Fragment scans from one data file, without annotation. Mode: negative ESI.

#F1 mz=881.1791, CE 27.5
peak 151.0029 5.3 | peak 227.0350 4.8 | peak 243.0301 7.7 | peak 255.0299 21.6 | peak 271.0249 37.5 | peak 300.0277 80.9 | peak 301.0345 23.0 | peak 433.0777 100.0 | peak 434.0808 8.8 | peak 447.0947 5.4

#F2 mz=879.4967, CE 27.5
peak 71.0126 16.9 | peak 89.0233 9.7 | peak 99.0076 16.0 | peak 163.1118 10.4 | peak 181.1228 13.4 | peak 207.1022 21.8 | peak 225.1131 30.0 | peak 243.1240 10.8 | peak 255.2329 40.0 | peak 879.4966 100.0

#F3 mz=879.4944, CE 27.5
peak 71.0126 32.8 | peak 89.0233 17.8 | peak 99.0075 12.7 | peak 101.0231 15.3 | peak 171.1018 18.0 | peak 207.1022 21.1 | peak 225.1129 26.4 | peak 255.2329 70.3 | peak 397.1358 24.9 | peak 879.4927 100.0

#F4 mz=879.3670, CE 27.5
peak 71.0126 38.9 | peak 75.0075 19.4 | peak 85.0283 32.0 | peak 89.0233 12.3 | peak 101.0233 12.7 | peak 113.0233 24.7 | peak 150.0314 15.3 | peak 165.0549 15.1 | peak 329.1615 43.4 | peak 491.2135 100.0

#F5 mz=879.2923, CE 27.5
peak 71.0125 38.9 | peak 85.0281 20.2 | peak 101.0233 21.3 | peak 113.0233 15.8 | peak 255.0299 47.8 | peak 283.0249 100.0 | peak 284.0323 30.2 | peak 299.0561 40.7 | peak 331.1762 30.6 | peak 461.1092 98.8

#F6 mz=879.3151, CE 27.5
peak 71.0126 20.1 | peak 85.0283 23.8 | peak 113.0234 27.1 | peak 121.0285 33.4 | peak 134.0365 25.9 | peak 249.0614 32.3 | peak 267.0718 32.0 | peak 371.0987 63.1 | peak 443.1193 100.0 | peak 507.2090 23.0

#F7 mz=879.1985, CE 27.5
peak 151.0029 14.0 | peak 255.0300 24.0 | peak 271.0248 33.6 | peak 284.0325 12.2 | peak 285.0400 18.2 | peak 300.0273 40.7 | peak 301.0350 32.8 | peak 314.0435 11.5 | peak 431.1000 17.7 | peak 447.0931 100.0

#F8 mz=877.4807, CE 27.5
peak 69.0333 5.9 | peak 71.0125 15.9 | peak 89.0232 11.4 | peak 101.0232 9.5 | peak 179.1073 5.3 | peak 197.1179 40.1 | peak 211.0763 5.7 | peak 255.2330 52.2 | peak 397.1338 4.7 | peak 877.4808 100.0

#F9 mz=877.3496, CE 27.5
peak 71.0126 58.7 | peak 85.0283 22.2 | peak 89.0232 31.1 | peak 113.0234 16.4 | peak 297.0778 15.2 | peak 309.0774 23.7 | peak 315.1450 100.0 | peak 324.1005 15.4 | peak 327.1237 31.0 | peak 339.1236 25.6

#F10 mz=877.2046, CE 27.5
peak 93.0334 12.9 | peak 134.0362 10.0 | peak 173.0448 40.1 | peak 191.0553 11.3 | peak 193.0504 9.2 | peak 233.0663 100.0 | peak 319.0810 5.8 | peak 349.0928 22.1 | peak 379.1029 8.9 | peak 409.1127 6.7

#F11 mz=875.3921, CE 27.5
peak 71.0126 60.5 | peak 73.0282 25.2 | peak 85.0282 28.2 | peak 101.0232 46.5 | peak 113.0236 28.3 | peak 128.0342 41.2 | peak 134.0363 90.4 | peak 193.0500 100.0 | peak 371.2073 42.1 | peak 413.2180 74.4

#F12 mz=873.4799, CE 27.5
peak 88.9869 76.4 | peak 116.9274 66.3 | peak 150.0409 51.5 | peak 171.1013 44.0 | peak 209.1171 62.9 | peak 291.1963 60.7 | peak 293.2133 75.3 | peak 307.1923 59.3 | peak 309.2089 84.6 | peak 873.4758 100.0

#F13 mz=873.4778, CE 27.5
peak 71.0125 9.5 | peak 116.9275 14.6 | peak 171.1019 8.7 | peak 197.1174 13.4 | peak 227.1276 7.6 | peak 253.0928 20.6 | peak 291.1971 30.7 | peak 293.2123 7.6 | peak 309.2076 100.0 | peak 873.4816 17.8

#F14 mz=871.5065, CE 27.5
peak 127.0754 10.8 | peak 153.0912 7.2 | peak 171.1019 10.1 | peak 185.1176 14.0 | peak 197.1178 14.9 | peak 209.1178 57.8 | peak 289.1814 9.0 | peak 307.1917 93.8 | peak 325.2021 100.0 | peak 326.2057 7.1

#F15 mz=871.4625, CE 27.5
peak 71.0124 40.5 | peak 78.9580 39.5 | peak 116.9278 46.9 | peak 209.1175 34.5 | peak 277.2180 51.2 | peak 289.1809 39.7 | peak 306.0756 53.9 | peak 307.1933 36.9 | peak 309.2057 79.1 | peak 871.4752 100.0

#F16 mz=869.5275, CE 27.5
peak 171.1020 15.8 | peak 193.1227 11.8 | peak 197.1178 13.0 | peak 211.1335 16.3 | peak 225.1494 15.0 | peak 253.0927 26.6 | peak 291.1966 25.3 | peak 309.2071 61.0 | peak 341.2332 100.0 | peak 342.2368 10.5

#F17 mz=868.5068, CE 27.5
peak 61.9871 100.0

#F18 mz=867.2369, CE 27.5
peak 123.0442 10.0 | peak 167.0341 31.2 | peak 227.0345 32.7 | peak 255.0297 49.4 | peak 256.0352 5.7 | peak 273.0768 48.4 | peak 284.0327 57.0 | peak 285.0402 55.2 | peak 431.0982 100.0 | peak 432.1021 9.6

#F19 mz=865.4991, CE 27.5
peak 71.0126 9.9 | peak 78.9846 8.5 | peak 79.9561 21.6 | peak 80.9640 89.9 | peak 94.9796 23.1 | peak 148.9906 9.2 | peak 152.9853 7.6 | peak 164.9853 14.6 | peak 225.0072 22.3 | peak 865.4995 100.0

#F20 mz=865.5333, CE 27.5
peak 71.0126 17.2 | peak 79.9562 21.0 | peak 80.9640 98.7 | peak 94.9798 23.1 | peak 164.9859 16.7 | peak 225.0073 21.9 | peak 253.0932 16.8 | peak 277.2174 100.0 | peak 291.1965 44.0 | peak 309.2075 63.7

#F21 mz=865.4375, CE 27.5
peak 71.0126 30.0 | peak 89.0233 24.9 | peak 101.0233 20.8 | peak 171.1017 26.9 | peak 209.1178 100.0 | peak 210.1214 51.8 | peak 255.2328 48.9 | peak 256.2362 37.0 | peak 397.1351 45.9 | peak 398.1400 25.0

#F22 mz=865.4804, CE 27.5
peak 71.0126 22.0 | peak 80.9640 12.5 | peak 85.0283 8.4 | peak 89.0231 11.6 | peak 101.0232 14.5 | peak 185.1178 45.0 | peak 209.1176 8.2 | peak 255.2327 62.0 | peak 397.1347 8.5 | peak 865.4803 100.0

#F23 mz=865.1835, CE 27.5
peak 151.0029 8.2 | peak 227.0342 3.7 | peak 243.0298 5.8 | peak 255.0298 19.2 | peak 271.0247 34.9 | peak 285.0403 10.3 | peak 300.0276 58.0 | peak 301.0350 26.8 | peak 447.0932 100.0 | peak 448.0964 8.3

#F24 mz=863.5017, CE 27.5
peak 71.0126 23.5 | peak 89.0233 22.6 | peak 101.0233 16.3 | peak 113.0235 9.1 | peak 165.1275 8.6 | peak 183.1384 52.5 | peak 255.2328 70.5 | peak 256.2361 7.3 | peak 397.1345 13.5 | peak 863.5004 100.0

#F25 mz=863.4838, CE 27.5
peak 71.0125 10.3 | peak 78.9578 9.3 | peak 78.9846 9.4 | peak 79.9561 27.2 | peak 80.9639 100.0 | peak 94.9796 24.5 | peak 152.9852 9.1 | peak 164.9856 16.3 | peak 225.0075 25.5 | peak 863.4837 92.3

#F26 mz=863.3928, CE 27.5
peak 71.0126 14.5 | peak 142.9975 9.1 | peak 165.1277 7.7 | peak 174.0161 11.6 | peak 175.0241 13.3 | peak 183.1385 72.2 | peak 211.1336 56.9 | peak 657.3497 100.0 | peak 658.3527 14.5 | peak 813.3543 16.1

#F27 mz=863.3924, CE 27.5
peak 71.0126 18.9 | peak 72.9919 10.5 | peak 112.9870 19.7 | peak 115.0027 17.0 | peak 142.9978 32.4 | peak 174.0163 42.1 | peak 175.0240 26.4 | peak 209.1178 100.0 | peak 211.1335 86.8 | peak 227.1286 17.8

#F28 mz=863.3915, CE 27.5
peak 71.0125 15.8 | peak 75.0074 16.9 | peak 135.0289 40.8 | peak 174.0163 11.4 | peak 175.0234 9.3 | peak 183.1383 77.9 | peak 211.1335 93.0 | peak 657.3492 100.0 | peak 658.3527 15.7 | peak 813.3585 13.7

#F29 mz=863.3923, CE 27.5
peak 71.0126 16.2 | peak 135.0290 14.4 | peak 142.9976 9.8 | peak 174.0164 12.8 | peak 183.1385 87.1 | peak 209.1181 18.2 | peak 211.1335 74.6 | peak 657.3492 100.0 | peak 658.3514 12.7 | peak 813.3561 9.9

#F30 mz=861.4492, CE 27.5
peak 71.0126 22.3 | peak 89.0232 20.2 | peak 101.0232 13.8 | peak 113.0233 9.3 | peak 171.1019 100.0 | peak 197.1178 26.0 | peak 291.1968 29.9 | peak 309.2072 94.6 | peak 397.1352 40.5 | peak 415.1465 16.4

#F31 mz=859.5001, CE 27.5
peak 61.9871 28.3 | peak 103.0027 20.7 | peak 116.9275 25.5 | peak 171.1016 29.4 | peak 253.0936 36.0 | peak 255.2332 28.8 | peak 277.2175 84.7 | peak 309.2073 25.1 | peak 327.2174 100.0 | peak 859.4903 20.3

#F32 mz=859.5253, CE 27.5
peak 71.0125 8.4 | peak 78.9848 9.5 | peak 79.9561 41.2 | peak 80.9640 100.0 | peak 94.9796 22.4 | peak 134.9747 6.9 | peak 152.9852 6.9 | peak 164.9851 16.8 | peak 225.0072 27.1 | peak 859.5244 97.9

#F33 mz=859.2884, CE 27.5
peak 93.0334 18.5 | peak 119.0491 8.4 | peak 137.0235 10.8 | peak 145.0284 10.5 | peak 163.0392 9.6 | peak 173.0447 55.4 | peak 191.0555 15.0 | peak 233.0663 100.0 | peak 319.0820 14.9 | peak 379.1038 14.8

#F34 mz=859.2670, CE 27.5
peak 96.9589 8.6 | peak 151.0028 17.1 | peak 178.9980 9.1 | peak 271.0248 36.2 | peak 299.0198 18.7 | peak 300.0275 38.6 | peak 301.0353 100.0 | peak 447.0933 29.9 | peak 713.2090 13.4 | peak 859.2661 31.1

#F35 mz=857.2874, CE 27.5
peak 121.0285 14.3 | peak 134.0364 45.7 | peak 136.0157 10.1 | peak 149.0236 71.8 | peak 151.0391 10.3 | peak 164.0471 49.4 | peak 175.0392 8.1 | peak 193.0501 52.3 | peak 205.0501 11.8 | peak 223.0608 100.0

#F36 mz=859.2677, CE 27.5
peak 151.0028 15.5 | peak 175.0394 7.5 | peak 178.9982 7.2 | peak 271.0249 32.8 | peak 299.0197 17.7 | peak 300.0276 35.3 | peak 301.0354 100.0 | peak 447.0935 29.1 | peak 713.2097 14.2 | peak 859.2654 28.4

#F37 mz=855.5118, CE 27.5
peak 85.0283 9.5 | peak 171.1020 27.6 | peak 197.1178 19.8 | peak 211.1335 18.4 | peak 229.1445 9.7 | peak 235.0824 9.8 | peak 253.0928 35.2 | peak 291.1968 32.5 | peak 309.2073 92.3 | peak 327.2178 100.0

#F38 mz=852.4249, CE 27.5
peak 71.0126 40.5 | peak 75.0076 16.6 | peak 85.0283 21.7 | peak 87.0077 9.1 | peak 89.0232 13.9 | peak 99.0076 12.5 | peak 101.0234 12.7 | peak 113.0234 24.7 | peak 249.0612 10.8 | peak 852.4228 100.0

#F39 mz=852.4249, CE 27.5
peak 71.0126 40.5 | peak 75.0076 16.6 | peak 85.0283 21.7 | peak 87.0077 9.1 | peak 89.0232 13.9 | peak 99.0076 12.5 | peak 101.0234 12.7 | peak 113.0234 24.7 | peak 249.0612 10.8 | peak 852.4228 100.0

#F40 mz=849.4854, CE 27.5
peak 59.0126 19.4 | peak 71.0127 21.8 | peak 89.0231 10.0 | peak 97.0647 5.3 | peak 101.0232 10.4 | peak 151.1119 9.0 | peak 169.1230 42.9 | peak 255.2334 47.2 | peak 397.1347 5.4 | peak 849.4857 100.0

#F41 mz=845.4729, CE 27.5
peak 71.0126 10.5 | peak 78.9847 9.4 | peak 79.9561 19.7 | peak 80.9640 100.0 | peak 94.9797 23.2 | peak 148.9907 7.8 | peak 152.9855 7.3 | peak 164.9856 15.4 | peak 225.0072 23.3 | peak 845.4729 90.7

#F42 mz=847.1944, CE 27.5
peak 59.0125 46.8 | peak 93.0334 6.1 | peak 119.0493 11.9 | peak 145.0287 11.7 | peak 163.0394 12.6 | peak 173.0448 31.4 | peak 191.0556 10.6 | peak 233.0664 100.0 | peak 319.0824 30.1 | peak 379.1032 10.9

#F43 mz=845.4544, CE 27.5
peak 59.0125 18.2 | peak 71.0125 16.2 | peak 89.0232 15.0 | peak 101.0232 12.8 | peak 113.0235 8.3 | peak 171.1019 81.0 | peak 293.2123 100.0 | peak 294.2154 8.9 | peak 397.1350 40.2 | peak 415.1457 13.7

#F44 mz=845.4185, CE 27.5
peak 59.0126 26.2 | peak 71.0126 20.9 | peak 89.0233 17.2 | peak 101.0232 13.3 | peak 369.2426 7.8 | peak 387.2550 15.1 | peak 397.1361 10.5 | peak 405.2649 27.6 | peak 785.3970 100.0 | peak 786.4004 19.3

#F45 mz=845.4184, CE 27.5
peak 59.0125 36.1 | peak 71.0126 28.5 | peak 88.9868 19.5 | peak 89.0233 25.3 | peak 101.0234 18.2 | peak 171.1021 37.6 | peak 293.2125 44.2 | peak 397.1356 24.7 | peak 405.2644 26.9 | peak 785.3967 100.0

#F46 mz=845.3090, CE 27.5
peak 59.0126 9.2 | peak 71.0126 13.8 | peak 75.0075 13.7 | peak 85.0283 20.1 | peak 87.0075 6.9 | peak 113.0234 14.9 | peak 191.0556 80.2 | peak 337.0930 18.7 | peak 507.2087 100.0 | peak 508.2120 12.7

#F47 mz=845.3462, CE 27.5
peak 59.0126 23.8 | peak 71.0126 33.1 | peak 87.0075 35.2 | peak 115.0027 25.6 | peak 174.0161 27.2 | peak 175.0242 37.2 | peak 209.1180 26.6 | peak 211.1333 100.0 | peak 241.1440 14.7 | peak 785.3600 19.3

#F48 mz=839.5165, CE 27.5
peak 171.1019 14.6 | peak 195.1386 6.8 | peak 211.1335 13.5 | peak 229.1444 10.7 | peak 253.0928 33.3 | peak 293.2125 100.0 | peak 294.2156 7.8 | peak 309.2075 8.5 | peak 327.2178 85.3 | peak 328.2209 6.8

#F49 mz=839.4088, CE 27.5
peak 59.0125 81.0 | peak 71.0126 70.8 | peak 111.0441 78.9 | peak 119.0855 78.3 | peak 181.0863 58.8 | peak 639.3024 59.8 | peak 657.3124 76.3 | peak 803.3859 45.9 | peak 809.3954 56.7 | peak 821.3962 100.0

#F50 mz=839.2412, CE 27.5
peak 117.0335 23.1 | peak 119.0493 100.0 | peak 134.0366 14.8 | peak 145.0286 68.1 | peak 160.0159 43.2 | peak 163.0393 71.2 | peak 175.0393 48.3 | peak 193.0498 16.3 | peak 337.0927 49.0 | peak 501.1405 90.6

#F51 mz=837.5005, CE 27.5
peak 61.9871 13.5 | peak 109.0649 6.1 | peak 185.1177 4.1 | peak 191.1434 5.1 | peak 245.1909 11.2 | peak 289.1811 100.0 | peak 290.1846 8.8 | peak 293.2125 8.5 | peak 307.1916 51.0 | peak 308.1950 4.3

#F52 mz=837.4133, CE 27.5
peak 59.0125 10.5 | peak 71.0125 10.5 | peak 209.1178 100.0 | peak 211.1336 11.9 | peak 213.1490 15.6 | peak 227.1285 13.9 | peak 241.1443 41.6 | peak 253.0926 8.7 | peak 651.3378 9.6 | peak 669.3489 11.3

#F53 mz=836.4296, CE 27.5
peak 59.0126 26.7 | peak 71.0126 38.1 | peak 75.0075 15.2 | peak 85.0283 22.3 | peak 89.0232 11.3 | peak 99.0077 10.4 | peak 101.0234 12.1 | peak 113.0234 19.3 | peak 209.1183 11.1 | peak 836.4284 100.0

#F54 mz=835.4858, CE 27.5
peak 59.0126 17.7 | peak 71.0126 18.6 | peak 197.1178 67.4 | peak 209.1178 34.7 | peak 253.0925 34.9 | peak 263.2014 17.7 | peak 289.1811 76.5 | peak 291.1968 47.4 | peak 307.1917 93.0 | peak 309.2072 100.0

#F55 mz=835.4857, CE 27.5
peak 197.1179 79.7 | peak 209.1180 28.2 | peak 211.1337 17.2 | peak 245.1911 14.1 | peak 253.0930 29.9 | peak 263.2015 16.7 | peak 289.1813 66.2 | peak 291.1971 30.5 | peak 307.1918 83.7 | peak 309.2074 100.0

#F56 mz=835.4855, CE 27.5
peak 59.0125 7.9 | peak 71.0126 6.3 | peak 97.0283 5.6 | peak 109.0648 8.0 | peak 253.0927 17.4 | peak 289.1811 100.0 | peak 290.1854 7.4 | peak 291.1967 41.6 | peak 307.1917 6.5 | peak 309.2072 69.1

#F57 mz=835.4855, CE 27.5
peak 59.0126 7.6 | peak 109.0649 8.5 | peak 111.0805 8.5 | peak 197.1178 37.8 | peak 211.1337 7.0 | peak 253.0928 18.0 | peak 289.1811 100.0 | peak 291.1968 13.8 | peak 307.1913 7.2 | peak 309.2072 49.9

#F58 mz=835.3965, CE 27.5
peak 59.0125 31.0 | peak 61.9871 62.8 | peak 71.0126 100.0 | peak 89.0233 21.0 | peak 207.1023 20.1 | peak 209.1178 46.6 | peak 211.1334 62.1 | peak 225.1131 21.5 | peak 227.1286 37.6 | peak 397.1347 27.4

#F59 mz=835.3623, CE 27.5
peak 59.0125 100.0 | peak 71.0126 10.4 | peak 73.0282 2.9 | peak 85.0282 4.6 | peak 101.0233 5.9 | peak 113.0233 3.8 | peak 161.0448 3.7 | peak 183.1016 2.9 | peak 331.1763 8.6 | peak 373.1866 4.0

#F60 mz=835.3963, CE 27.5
peak 59.0125 22.1 | peak 61.9871 54.0 | peak 71.0126 100.0 | peak 171.1019 20.1 | peak 207.1022 22.7 | peak 209.1180 47.4 | peak 211.1335 45.2 | peak 225.1130 30.5 | peak 227.1287 25.8 | peak 397.1350 28.9

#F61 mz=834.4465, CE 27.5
peak 61.9871 100.0 | peak 289.1813 3.0

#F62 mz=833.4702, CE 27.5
peak 59.0125 6.4 | peak 71.0126 5.0 | peak 109.0648 5.8 | peak 185.1175 4.6 | peak 209.1178 9.6 | peak 245.1911 10.1 | peak 253.0932 9.9 | peak 289.1812 100.0 | peak 290.1846 7.7 | peak 307.1918 28.9

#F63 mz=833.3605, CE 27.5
peak 59.0126 56.4 | peak 71.0126 63.8 | peak 73.0283 19.6 | peak 85.0283 29.6 | peak 101.0233 26.3 | peak 113.0234 18.2 | peak 160.0523 28.4 | peak 175.0758 22.6 | peak 329.1349 19.5 | peak 329.1598 100.0

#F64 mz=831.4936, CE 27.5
peak 71.0125 7.1 | peak 78.9846 5.3 | peak 79.9561 24.6 | peak 80.9639 68.4 | peak 94.9797 15.0 | peak 148.9906 5.0 | peak 152.9857 5.0 | peak 164.9857 9.6 | peak 225.0071 17.7 | peak 831.4940 100.0

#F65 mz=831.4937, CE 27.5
peak 71.0125 6.6 | peak 78.9846 6.1 | peak 79.9561 33.5 | peak 80.9639 82.1 | peak 94.9796 18.1 | peak 148.9904 6.5 | peak 152.9856 5.6 | peak 164.9855 13.2 | peak 225.0071 20.6 | peak 831.4935 100.0

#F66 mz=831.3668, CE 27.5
peak 59.0125 11.7 | peak 71.0126 12.2 | peak 165.1275 9.2 | peak 174.0161 13.7 | peak 175.0243 11.1 | peak 183.1384 66.0 | peak 211.1335 63.7 | peak 657.3494 100.0 | peak 658.3537 13.9 | peak 813.3555 14.8

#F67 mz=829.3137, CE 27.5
peak 59.0124 12.9 | peak 71.0126 13.3 | peak 85.0284 11.5 | peak 113.0236 16.9 | peak 134.0362 30.6 | peak 193.0493 15.7 | peak 249.0609 13.8 | peak 267.0711 31.0 | peak 443.1191 100.0 | peak 444.1218 9.9

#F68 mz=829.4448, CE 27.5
peak 59.0126 28.7 | peak 71.0126 48.0 | peak 72.9918 11.6 | peak 75.0075 29.9 | peak 85.0283 43.1 | peak 89.0232 13.7 | peak 99.0076 15.7 | peak 101.0231 15.7 | peak 113.0234 31.9 | peak 829.4487 100.0

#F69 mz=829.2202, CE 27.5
peak 108.0206 89.9 | peak 109.0285 31.6 | peak 152.0106 100.0 | peak 153.0186 32.2 | peak 160.0157 65.5 | peak 161.0236 44.3 | peak 175.0393 61.5 | peak 491.1195 73.0 | peak 653.1725 30.0 | peak 829.2162 62.2

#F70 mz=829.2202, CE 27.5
peak 108.0206 89.9 | peak 109.0285 31.6 | peak 152.0106 100.0 | peak 153.0186 32.2 | peak 160.0157 65.5 | peak 161.0236 44.3 | peak 175.0393 61.5 | peak 491.1195 73.0 | peak 653.1725 30.0 | peak 829.2162 62.2

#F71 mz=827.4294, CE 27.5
peak 59.0125 26.4 | peak 71.0125 43.4 | peak 75.0075 25.7 | peak 85.0282 37.1 | peak 87.0074 13.0 | peak 99.0076 14.5 | peak 113.0233 28.8 | peak 142.9977 13.8 | peak 174.0161 18.0 | peak 827.4286 100.0

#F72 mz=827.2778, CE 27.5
peak 59.0125 12.2 | peak 71.0126 16.0 | peak 132.0208 24.8 | peak 134.0364 40.9 | peak 136.0157 39.2 | peak 151.0392 35.0 | peak 160.0158 95.1 | peak 175.0393 100.0 | peak 193.0501 29.2 | peak 827.2755 59.2

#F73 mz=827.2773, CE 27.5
peak 117.0334 7.1 | peak 134.0363 89.5 | peak 136.0156 7.1 | peak 149.0598 7.4 | peak 151.0391 7.7 | peak 160.0157 8.4 | peak 175.0392 13.3 | peak 178.0264 6.7 | peak 193.0500 100.0 | peak 194.0538 4.1

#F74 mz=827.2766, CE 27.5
peak 117.0335 6.8 | peak 134.0364 89.4 | peak 136.0156 6.9 | peak 149.0599 7.4 | peak 151.0393 6.7 | peak 160.0158 7.3 | peak 175.0393 12.8 | peak 178.0264 5.9 | peak 193.0500 100.0 | peak 194.0534 4.4

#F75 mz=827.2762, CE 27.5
peak 117.0336 7.0 | peak 134.0364 91.9 | peak 136.0159 6.7 | peak 149.0601 7.3 | peak 151.0392 7.8 | peak 160.0159 8.4 | peak 175.0393 13.4 | peak 178.0265 6.8 | peak 193.0500 100.0 | peak 194.0536 4.4

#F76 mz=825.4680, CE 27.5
peak 71.0126 8.7 | peak 78.9846 7.3 | peak 79.9561 16.7 | peak 80.9640 93.0 | peak 94.9797 22.5 | peak 134.9747 6.9 | peak 152.9851 8.4 | peak 164.9856 14.5 | peak 225.0072 23.2 | peak 825.4677 100.0

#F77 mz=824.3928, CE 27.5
peak 59.0125 59.8 | peak 71.0126 31.9 | peak 72.9918 9.2 | peak 75.0074 15.8 | peak 85.0283 26.3 | peak 89.0232 11.6 | peak 99.0075 11.1 | peak 101.0233 11.5 | peak 113.0234 25.1 | peak 824.3922 100.0

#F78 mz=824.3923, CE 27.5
peak 59.0125 55.7 | peak 71.0125 35.8 | peak 75.0075 16.4 | peak 85.0283 25.9 | peak 89.0231 11.8 | peak 96.9589 27.9 | peak 101.0232 10.9 | peak 113.0233 26.7 | peak 249.0617 11.0 | peak 824.3920 100.0

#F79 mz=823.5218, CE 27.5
peak 59.0125 10.3 | peak 71.0125 10.0 | peak 85.0283 11.8 | peak 171.1019 38.2 | peak 211.1334 13.4 | peak 229.1442 8.0 | peak 253.0927 30.4 | peak 277.2173 69.9 | peak 309.2070 25.6 | peak 327.2176 100.0

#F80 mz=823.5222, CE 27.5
peak 59.0126 4.7 | peak 111.0804 16.3 | peak 179.1074 4.7 | peak 181.1228 4.6 | peak 195.1386 11.2 | peak 209.1180 19.4 | peak 247.2065 6.4 | peak 291.1969 100.0 | peak 292.2009 6.2 | peak 309.2065 7.6

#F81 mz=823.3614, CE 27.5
peak 59.0126 100.0 | peak 71.0125 27.7 | peak 89.0233 17.6 | peak 101.0233 22.1 | peak 113.0235 13.2 | peak 233.0665 9.3 | peak 331.1761 21.9 | peak 349.1855 12.7 | peak 387.1664 99.2 | peak 391.1967 32.2

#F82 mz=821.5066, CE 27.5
peak 59.0125 5.9 | peak 195.1385 9.1 | peak 197.1178 13.7 | peak 223.1334 6.9 | peak 253.0928 26.6 | peak 275.2019 5.9 | peak 291.1969 28.4 | peak 293.2124 100.0 | peak 294.2155 8.0 | peak 309.2072 67.8

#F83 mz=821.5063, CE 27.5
peak 71.0125 6.4 | peak 195.1384 8.0 | peak 197.1176 19.7 | peak 223.1332 6.4 | peak 253.0926 25.7 | peak 275.2014 7.8 | peak 291.1966 27.6 | peak 293.2123 100.0 | peak 294.2151 7.4 | peak 309.2071 61.3

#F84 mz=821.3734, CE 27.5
peak 59.0125 5.7 | peak 61.9870 100.0 | peak 71.0126 7.4 | peak 78.9578 4.2 | peak 80.9637 7.3 | peak 387.2548 3.4 | peak 405.2641 5.3 | peak 785.3966 33.5 | peak 786.3978 7.6 | peak 821.3797 24.4

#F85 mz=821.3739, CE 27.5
peak 59.0125 21.7 | peak 61.9870 83.6 | peak 71.0126 19.0 | peak 80.9639 35.9 | peak 89.0234 12.1 | peak 211.1347 13.3 | peak 405.2654 13.2 | peak 785.3955 100.0 | peak 786.3984 15.8 | peak 821.3796 73.4

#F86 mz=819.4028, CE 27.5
peak 59.0126 29.7 | peak 71.0126 27.9 | peak 89.0233 16.7 | peak 101.0233 16.5 | peak 165.1279 10.1 | peak 183.1384 75.2 | peak 209.1179 18.0 | peak 211.1336 70.2 | peak 397.1353 18.5 | peak 819.4022 100.0

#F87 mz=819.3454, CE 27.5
peak 69.0333 16.9 | peak 71.0126 12.5 | peak 139.1120 29.1 | peak 160.0522 28.2 | peak 175.0757 25.2 | peak 183.1020 83.8 | peak 209.1178 12.5 | peak 329.1393 100.0 | peak 635.2345 56.7 | peak 653.2452 33.7

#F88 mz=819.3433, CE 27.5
peak 59.0125 35.6 | peak 71.0126 69.2 | peak 85.0282 24.7 | peak 89.0232 32.5 | peak 101.0232 16.9 | peak 113.0233 19.9 | peak 160.0520 18.6 | peak 209.1177 19.2 | peak 315.1448 100.0 | peak 329.1389 49.0

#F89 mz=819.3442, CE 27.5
peak 59.0125 40.9 | peak 71.0125 74.9 | peak 85.0282 24.9 | peak 89.0232 37.7 | peak 101.0232 15.5 | peak 113.0233 17.6 | peak 160.0521 18.4 | peak 175.0761 13.2 | peak 315.1448 100.0 | peak 329.1389 45.4

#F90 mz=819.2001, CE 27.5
peak 108.0206 49.3 | peak 109.0285 76.5 | peak 152.0106 59.2 | peak 153.0186 100.0 | peak 297.0620 22.2 | peak 315.0728 15.6 | peak 407.0984 22.6 | peak 451.0884 92.5 | peak 613.1434 11.4 | peak 819.1983 37.1

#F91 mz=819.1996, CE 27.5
peak 123.0077 28.4 | peak 124.0156 51.0 | peak 125.0235 59.9 | peak 137.0234 21.9 | peak 149.9949 68.0 | peak 152.0109 21.5 | peak 167.0342 27.1 | peak 168.0057 99.4 | peak 169.0134 17.0 | peak 819.1989 100.0

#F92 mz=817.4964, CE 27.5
peak 59.0126 100.0 | peak 71.0126 79.1 | peak 85.0283 20.6 | peak 89.0233 78.0 | peak 101.0233 48.5 | peak 113.0234 31.6 | peak 119.0340 38.1 | peak 179.0555 16.9 | peak 637.4333 17.9 | peak 817.4990 53.3

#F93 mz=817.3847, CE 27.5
peak 59.0126 100.0 | peak 61.9871 27.3 | peak 71.0127 3.8 | peak 89.0234 2.9 | peak 141.0161 49.3 | peak 211.1344 3.3 | peak 277.2177 5.1 | peak 359.2217 3.0 | peak 397.1347 9.8 | peak 437.1272 3.2

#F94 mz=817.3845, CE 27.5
peak 59.0126 100.0 | peak 61.9871 10.9 | peak 71.0126 3.8 | peak 78.9578 5.4 | peak 141.0162 53.6 | peak 211.1333 3.0 | peak 277.2162 5.7 | peak 359.2199 4.9 | peak 397.1353 10.4 | peak 437.1291 4.3

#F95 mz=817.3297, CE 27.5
peak 69.0333 15.6 | peak 71.0126 15.9 | peak 136.0157 42.5 | peak 139.1120 33.4 | peak 151.0392 56.3 | peak 183.1020 100.0 | peak 339.1237 14.7 | peak 357.1344 37.7 | peak 633.2194 22.9 | peak 651.2300 25.1

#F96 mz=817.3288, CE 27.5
peak 59.0125 38.2 | peak 71.0126 70.4 | peak 85.0282 25.1 | peak 89.0232 38.8 | peak 101.0232 14.5 | peak 113.0233 17.8 | peak 136.0156 38.8 | peak 151.0392 35.7 | peak 315.1448 100.0 | peak 357.1327 22.7

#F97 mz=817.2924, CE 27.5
peak 136.0157 27.8 | peak 137.0235 23.1 | peak 151.0392 29.5 | peak 165.0185 100.0 | peak 179.0341 24.0 | peak 180.0420 55.4 | peak 195.0656 73.9 | peak 225.0764 63.3 | peak 387.1449 53.3 | peak 565.2075 56.6

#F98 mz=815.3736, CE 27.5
peak 59.0126 6.2 | peak 71.0127 10.6 | peak 112.9871 10.5 | peak 115.0029 9.8 | peak 142.9978 18.1 | peak 174.0163 24.3 | peak 175.0244 13.0 | peak 211.1335 100.0 | peak 212.1370 6.0 | peak 447.2237 8.9

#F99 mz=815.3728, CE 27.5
peak 59.0125 9.4 | peak 71.0126 15.2 | peak 112.9870 10.3 | peak 115.0025 9.0 | peak 142.9977 16.9 | peak 174.0164 19.2 | peak 175.0242 15.7 | peak 211.1336 100.0 | peak 447.2236 9.8 | peak 785.3575 8.9

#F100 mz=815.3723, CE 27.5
peak 59.0126 6.9 | peak 71.0126 11.0 | peak 112.9871 9.9 | peak 115.0027 8.5 | peak 142.9978 14.8 | peak 174.0163 20.6 | peak 175.0242 14.1 | peak 183.1386 5.8 | peak 211.1336 100.0 | peak 447.2237 9.1

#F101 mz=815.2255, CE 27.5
peak 71.0126 15.5 | peak 75.0076 13.5 | peak 85.0284 12.9 | peak 113.0233 19.6 | peak 121.0284 10.6 | peak 134.0363 30.2 | peak 193.0498 22.3 | peak 249.0612 19.3 | peak 267.0712 34.1 | peak 443.1191 100.0

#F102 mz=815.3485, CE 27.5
peak 121.0284 9.0 | peak 211.1334 26.8 | peak 271.0249 20.2 | peak 299.0197 18.5 | peak 300.0273 9.3 | peak 327.0512 20.9 | peak 383.1137 16.7 | peak 668.2823 11.5 | peak 669.2916 32.7 | peak 815.3491 100.0

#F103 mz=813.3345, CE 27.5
peak 121.0283 18.3 | peak 271.0248 46.1 | peak 299.0199 90.3 | peak 300.0275 36.1 | peak 425.1972 15.2 | peak 446.0826 32.5 | peak 447.0937 22.6 | peak 666.2684 25.8 | peak 667.2770 39.9 | peak 813.3331 100.0

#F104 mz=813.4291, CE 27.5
peak 59.0125 18.4 | peak 181.1226 17.9 | peak 207.1023 53.3 | peak 225.1129 100.0 | peak 291.1969 31.8 | peak 299.0201 18.8 | peak 309.2074 64.8 | peak 447.0904 21.2 | peak 461.2034 30.3 | peak 753.4069 41.5

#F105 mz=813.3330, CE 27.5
peak 59.0126 22.1 | peak 71.0126 14.1 | peak 121.0285 33.3 | peak 202.9982 14.7 | peak 271.0245 16.0 | peak 299.0193 20.8 | peak 300.0282 9.9 | peak 666.2686 18.7 | peak 667.2765 36.2 | peak 813.3321 100.0

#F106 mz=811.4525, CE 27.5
peak 71.0126 8.4 | peak 78.9846 6.4 | peak 79.9561 12.9 | peak 80.9640 69.0 | peak 94.9797 15.4 | peak 134.9747 5.7 | peak 148.9904 7.2 | peak 164.9853 15.6 | peak 225.0068 30.8 | peak 811.4520 100.0

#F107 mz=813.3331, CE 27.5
peak 59.0125 13.7 | peak 136.0396 11.8 | peak 163.0031 13.4 | peak 283.0247 12.5 | peak 312.0281 13.0 | peak 313.0356 31.7 | peak 597.1990 26.7 | peak 666.2719 11.8 | peak 667.2752 37.0 | peak 813.3337 100.0

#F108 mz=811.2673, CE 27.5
peak 59.0125 66.3 | peak 93.0335 13.1 | peak 119.0492 16.2 | peak 145.0285 19.7 | peak 163.0396 14.3 | peak 173.0447 35.7 | peak 191.0556 18.4 | peak 233.0664 100.0 | peak 319.0825 34.1 | peak 379.1013 12.5

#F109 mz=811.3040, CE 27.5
peak 59.0125 11.7 | peak 67.0177 13.5 | peak 87.0076 24.2 | peak 93.0334 100.0 | peak 111.0441 14.3 | peak 119.0492 89.9 | peak 163.0393 53.8 | peak 173.0447 18.6 | peak 191.0555 93.5 | peak 811.3027 82.9

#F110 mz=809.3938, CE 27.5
peak 59.0126 74.4 | peak 71.0126 100.0 | peak 85.0283 39.3 | peak 89.0232 34.3 | peak 111.0441 48.1 | peak 181.0863 39.7 | peak 609.2908 54.9 | peak 627.3013 79.5 | peak 779.3854 54.0 | peak 791.3872 51.7

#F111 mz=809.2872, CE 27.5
peak 59.0125 78.5 | peak 93.0333 16.8 | peak 119.0492 25.3 | peak 145.0285 28.0 | peak 163.0389 19.8 | peak 173.0448 41.6 | peak 191.0556 15.9 | peak 233.0661 100.0 | peak 319.0821 34.7 | peak 379.1039 11.8

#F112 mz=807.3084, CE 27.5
peak 137.0236 15.6 | peak 165.0185 100.0 | peak 179.0343 19.1 | peak 180.0421 53.2 | peak 190.0630 15.4 | peak 195.0657 75.1 | peak 225.0764 54.5 | peak 389.1606 51.5 | peak 567.2233 44.9 | peak 615.2445 37.1

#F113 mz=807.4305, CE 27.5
peak 59.0126 30.2 | peak 61.9871 33.1 | peak 78.9579 37.5 | peak 80.9637 41.5 | peak 209.1175 27.9 | peak 211.1337 82.5 | peak 291.1994 37.0 | peak 309.2070 45.2 | peak 635.2516 100.0 | peak 737.6628 28.4

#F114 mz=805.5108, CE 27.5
peak 59.0125 2.1 | peak 80.9639 4.8 | peak 111.0804 9.0 | peak 195.1383 6.9 | peak 247.2070 2.2 | peak 277.2172 5.6 | peak 291.1966 100.0 | peak 292.2000 7.4

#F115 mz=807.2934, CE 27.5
peak 59.0125 100.0 | peak 71.0126 12.8 | peak 89.0229 8.1 | peak 113.0234 10.2 | peak 121.0285 23.2 | peak 249.0611 14.7 | peak 331.1760 17.1 | peak 349.1878 13.6 | peak 371.0983 42.1 | peak 391.1973 16.9

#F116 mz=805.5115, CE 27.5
peak 59.0124 3.1 | peak 71.0126 3.4 | peak 89.0234 2.4 | peak 101.0232 3.0 | peak 195.1386 8.4 | peak 223.1335 6.0 | peak 253.0927 17.9 | peak 275.2019 6.1 | peak 293.2123 100.0 | peak 294.2157 7.2

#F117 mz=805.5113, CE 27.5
peak 59.0126 2.6 | peak 71.0126 2.1 | peak 101.0233 2.1 | peak 195.1384 8.0 | peak 223.1338 5.3 | peak 253.0929 15.1 | peak 275.2020 4.9 | peak 293.2126 100.0 | peak 294.2158 7.0

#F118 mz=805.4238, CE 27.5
peak 59.0126 56.9 | peak 71.0126 51.0 | peak 89.0231 29.0 | peak 96.9589 31.6 | peak 183.1386 33.6 | peak 195.1384 47.9 | peak 211.1334 87.1 | peak 407.2802 60.8 | peak 425.2915 38.0 | peak 805.4246 100.0

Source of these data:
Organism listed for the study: Albizia julibrissin
MS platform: Q Exactive
Dataset: Reference metabolome of Albizia julibrissin, several tissues, redundant spectra removed
